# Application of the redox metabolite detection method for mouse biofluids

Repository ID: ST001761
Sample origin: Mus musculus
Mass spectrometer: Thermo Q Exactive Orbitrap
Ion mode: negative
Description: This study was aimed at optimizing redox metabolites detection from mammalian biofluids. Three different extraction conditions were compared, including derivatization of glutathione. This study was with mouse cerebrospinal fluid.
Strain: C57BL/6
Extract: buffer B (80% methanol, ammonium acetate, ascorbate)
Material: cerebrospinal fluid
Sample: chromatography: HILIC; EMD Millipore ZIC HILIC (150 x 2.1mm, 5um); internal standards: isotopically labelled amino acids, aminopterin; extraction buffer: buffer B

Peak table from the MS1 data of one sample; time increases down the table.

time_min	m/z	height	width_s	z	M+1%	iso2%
10.93	93.019	3.3e4	55	-	-	-
10.93	112.988	3.3e4	18	-	-	-
10.93	211.134	2.4e4	13	-	-	-
10.93	406.024	2.3e4	12	-	-	-
10.93	132.030	2.1e4	22	-	-	-
10.93	166.051	2.0e4	28	-	-	-
10.93	726.955	1.9e4	11	-	-	-
10.93	297.244	1.8e4	11	-	-	-
10.93	223.077	1.8e4	15	-	-	-
10.93	200.972	1.6e4	11	-	-	-
10.93	466.988	1.6e4	22	-	-	-
10.95	348.956	1.7e4	18	-	-	-
10.97	198.002	8.9e4	15	-	-	-
10.97	96.977	8.6e4	20	-	-	-
10.97	428.007	3.4e4	12	-	-	-
10.97	134.047	3.3e4	15	-	-	-
10.97	133.066	2.4e4	37	-	-	-
10.97	259.977	2.0e4	11	-	-	-
10.97	372.908	1.9e4	30	-	-	-
10.97	144.030	1.6e4	42	-	-	-
10.97	280.207	1.5e4	44	-	-	-
10.99	279.053	3.5e4	9	-	-	-
11.01	185.009	2.6e4	13	-	-	-
11.01	449.988	2.4e4	12	-	-	-
11.01	74.025	2.3e4	53	-	-	-
11.03	237.995	5.1e4	15	-	-	-
11.04	268.989	3.0e4	19	-	-	-
11.04	313.931	2.6e4	11	-	-	-
11.04	235.954	2.3e4	13	-	-	-
11.04	208.935	2.1e4	13	-	-	-
11.04	166.015	1.8e4	42	-	-	-
11.04	187.025	1.8e4	13	-	-	-
11.04	334.041	1.7e4	11	-	-	-
11.04	233.924	1.7e4	11	-	-	-
11.04	141.056	1.7e4	26	-	-	-
11.08	356.943	4.9e4	37	-	-	-
11.08	145.014	2.2e4	9	-	-	-
11.08	201.113	2.0e4	22	-	-	-
11.08	221.118	2.0e4	36	-	-	-
11.08	152.989	1.7e4	28	-	-	-
